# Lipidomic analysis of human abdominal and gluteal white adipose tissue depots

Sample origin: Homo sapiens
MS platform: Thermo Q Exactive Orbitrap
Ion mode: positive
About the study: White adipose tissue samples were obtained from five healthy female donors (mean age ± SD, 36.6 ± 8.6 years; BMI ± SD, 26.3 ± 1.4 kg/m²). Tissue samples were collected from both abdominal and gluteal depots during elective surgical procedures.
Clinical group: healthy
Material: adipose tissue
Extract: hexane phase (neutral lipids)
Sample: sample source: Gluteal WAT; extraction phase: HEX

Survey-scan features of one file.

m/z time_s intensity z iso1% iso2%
446.2756 1071 1.3e6 - - -
845.6648 1071 1.1e6 1 60 -
967.6984 1071 1.0e6 1 63 27
958.6755 1071 3.5e5 - - -
933.7729 1071 3.0e5 - - -
507.4417 1071 2.9e5 - - -
309.2274 1071 2.7e5 - - -
878.7347 1071 2.4e5 - - -
288.9222 1071 1.8e5 - - -
894.6636 1074 1.5e6 1 56 -
942.7567 1074 9.1e5 - - -
773.6056 1074 6.7e5 1 53 -
909.7711 1074 6.2e5 - - -
474.3070 1074 3.9e5 - - -
597.4886 1074 2.9e5 - - -
935.7712 1074 2.6e5 - - -
957.6706 1074 2.5e5 - - -
725.6163 1074 1.5e5 - - -
949.7260 1076 1.2e6 1 68 -
799.6244 1076 9.6e5 1 47 -
603.5345 1076 8.8e5 - - -
947.7727 1076 8.5e5 - - -
808.7307 1076 4.9e5 - - -
965.7026 1076 3.9e5 - - -
281.2479 1076 3.0e5 - - -
966.8123 1076 2.6e5 - - -
830.6431 1076 2.6e5 - - -
425.1354 1076 2.4e5 - - -
479.4103 1076 2.3e5 - - -
611.1846 1076 1.7e5 - - -
825.6386 1079 1.4e6 1 55 21
946.8403 1079 1.2e6 1 54 -
851.6569 1079 8.8e5 1 54 -
939.7417 1079 7.6e5 1 59 -
804.7863 1079 3.4e5 - - -
885.6945 1079 3.4e5 - - -
331.0026 1079 2.6e5 - - -
776.7512 1082 1.0e6 1 55 -
877.7219 1082 4.9e5 - - -
481.4257 1082 2.7e5 - - -
935.8477 1082 1.8e5 - - -
509.3885 1082 1.8e5 - - -
941.6889 1084 1.3e6 1 49 34
902.7200 1084 1.1e6 - - -
869.6551 1084 6.6e5 - - -
578.5228 1084 3.5e5 - - -
600.5204 1084 2.8e5 - - -
1009.6700 1084 2.6e5 - - -
294.9392 1084 2.2e5 - - -
312.2537 1084 1.5e5 - - -
859.7216 1087 8.1e5 - - -
877.6697 1087 6.7e5 - - -
913.7240 1087 6.2e5 1 66 -
953.7450 1087 5.7e5 - - -
766.6556 1087 3.1e5 - - -
488.8734 1087 2.2e5 - - -
474.3798 1087 1.6e5 - - -
802.7667 1089 7.3e5 - - -
927.7291 1092 1.3e6 1 32 -
887.7109 1092 1.1e6 - - -
531.4086 1092 1.9e5 - - -
849.7739 1095 1.0e6 - - -
950.7910 1095 7.2e5 - - -
893.6703 1095 7.2e5 - - -
908.6514 1095 7.2e5 - - -
951.7391 1095 6.2e5 - - -
969.7796 1095 4.9e5 - - -
819.6239 1097 1.6e6 - - -
520.4451 1097 1.3e6 - - -
932.7723 1097 9.4e5 - - -
488.4830 1097 7.3e5 - - -
938.7834 1097 7.0e5 - - -
304.3003 1100 1.2e6 - - -
844.6077 1102 1.4e6 - - -
419.2474 1102 3.3e5 - - -
787.6232 1105 1.5e6 1 64 -
494.4295 1108 1.3e6 - - -
577.5186 1108 9.8e5 - - -
523.4725 1113 1.1e6 - - -
802.7004 1113 1.0e6 - - -
895.7992 1113 6.1e5 - - -
418.2442 1116 1.2e6 - - -
863.7545 1116 8.0e5 - - -
269.2114 1116 6.2e5 - - -
468.3903 1116 6.0e5 - - -
944.7026 1118 1.6e6 - - -
871.6444 1118 1.5e6 - - -
488.3959 1118 7.2e5 - - -
362.2258 1118 4.9e5 - - -
901.7798 1123 1.1e6 - - -
452.3227 1123 7.7e5 - - -
663.4559 1123 6.6e5 - - -
628.5513 1123 6.0e5 - - -
926.8114 1126 1.3e6 - - -
911.7802 1126 1.1e6 - - -
879.7460 1126 1.1e6 1 86 -
571.4723 1126 9.3e5 - - -
946.8341 1126 7.2e5 - - -
327.0082 1129 3.3e5 - - -
300.2900 1129 2.9e5 - - -
951.7386 1131 1.5e6 1 64 -
802.7653 1131 6.7e5 - - -
849.7582 1131 5.4e5 - - -
251.0470 1131 3.5e5 - - -
597.4875 1134 8.6e5 - - -
946.8379 1134 7.7e5 - - -
855.7280 1134 6.0e5 - - -
752.6737 1136 1.4e6 - - -
561.4881 1136 6.5e5 1 54 -
474.3076 1136 5.7e5 - - -
533.4574 1136 4.4e5 - - -
626.5373 1136 3.7e5 - - -
327.2534 1136 3.0e5 - - -
535.4728 1139 1.2e6 1 47 -
941.7048 1139 7.2e5 - - -
507.4422 1139 6.3e5 - - -
827.6567 1142 9.6e5 1 75 -
311.2221 1142 4.7e5 - - -
279.1595 1142 4.2e5 - - -
587.5036 1142 3.0e5 - - -
905.6953 1144 8.7e5 - - -
850.7836 1144 6.1e5 - - -
684.4909 1144 5.0e5 - - -
526.4328 1144 4.2e5 - - -
419.2476 1144 3.9e5 - - -
369.1253 1144 3.0e5 - - -
880.6871 1147 1.0e6 - - -
273.1675 1147 1.8e5 - - -
759.6506 1149 1.4e6 - - -
509.4573 1149 8.1e5 - - -
931.7008 1149 6.7e5 1 75 -
371.3160 1149 4.7e5 - - -
420.3323 1149 4.0e5 - - -
512.4165 1149 3.4e5 - - -
995.7285 1152 9.0e5 - - -
945.7202 1152 6.1e5 - - -
517.4308 1152 3.5e5 - - -
251.2009 1152 3.3e5 - - -
259.1542 1157 3.1e5 - - -
902.8138 1160 1.1e6 - - -
297.2429 1160 4.5e5 - - -
603.5349 1163 1.5e6 - - -
804.7180 1168 1.2e6 - - -
871.9400 1184 1.1e6 - - -
263.2373 1184 3.8e5 - - -
596.4383 1189 5.5e5 - - -
269.2115 1194 4.4e5 - - -
589.5200 1197 9.2e5 - - -
482.4062 1197 5.6e5 - - -
339.2901 1197 4.9e5 - - -
835.8251 1199 1.5e6 - - -
778.7300 1199 6.4e5 - - -
295.2273 1199 5.1e5 - - -
818.7298 1202 1.2e6 - - -
297.2432 1202 3.7e5 - - -
854.7634 1204 8.5e5 - - -
587.5052 1204 5.7e5 - - -
942.8139 1204 5.4e5 - - -
752.7151 1204 5.1e5 - - -
526.4320 1204 4.9e5 - - -
394.3535 1204 4.1e5 - - -
933.7144 1207 1.3e6 - - -
509.4573 1207 1.0e6 - - -
906.7936 1207 6.6e5 - - -
312.3631 1207 4.4e5 - - -
378.2490 1207 4.0e5 - - -
446.2755 1210 1.2e6 - - -
418.2443 1210 9.6e5 - - -
552.4122 1210 6.7e5 - - -
638.5723 1210 4.9e5 - - -
537.4886 1212 1.2e6 - - -
395.3638 1212 8.9e5 - - -
279.2323 1212 4.6e5 - - -
787.6794 1215 7.8e5 - - -
516.4269 1215 5.7e5 - - -
921.7264 1228 1.4e6 - - -
831.7427 1233 1.3e6 - - -
805.7274 1239 9.2e5 - - -
859.7656 1244 1.3e6 - - -
870.7047 1249 9.1e5 - - -
843.6897 1249 8.3e5 - - -
848.9039 1252 1.5e6 - - -
921.7267 1252 9.6e5 - - -
957.7882 1254 1.1e6 - - -
482.4062 1254 8.1e5 - - -
452.3229 1254 7.0e5 - - -
869.7008 1257 1.6e6 - - -
552.4118 1257 5.5e5 - - -
883.7933 1260 1.2e6 - - -
251.1859 1260 7.4e5 - - -
508.3852 1260 5.4e5 - - -
378.2495 1260 4.6e5 - - -
884.8081 1262 1.4e6 1 65 -
818.7250 1262 8.3e5 - - -
438.3798 1262 5.4e5 - - -
535.5098 1262 5.3e5 - - -
526.4322 1262 3.7e5 - - -
420.3330 1262 3.0e5 - - -
516.4276 1265 6.5e5 - - -
870.7916 1265 5.9e5 - - -
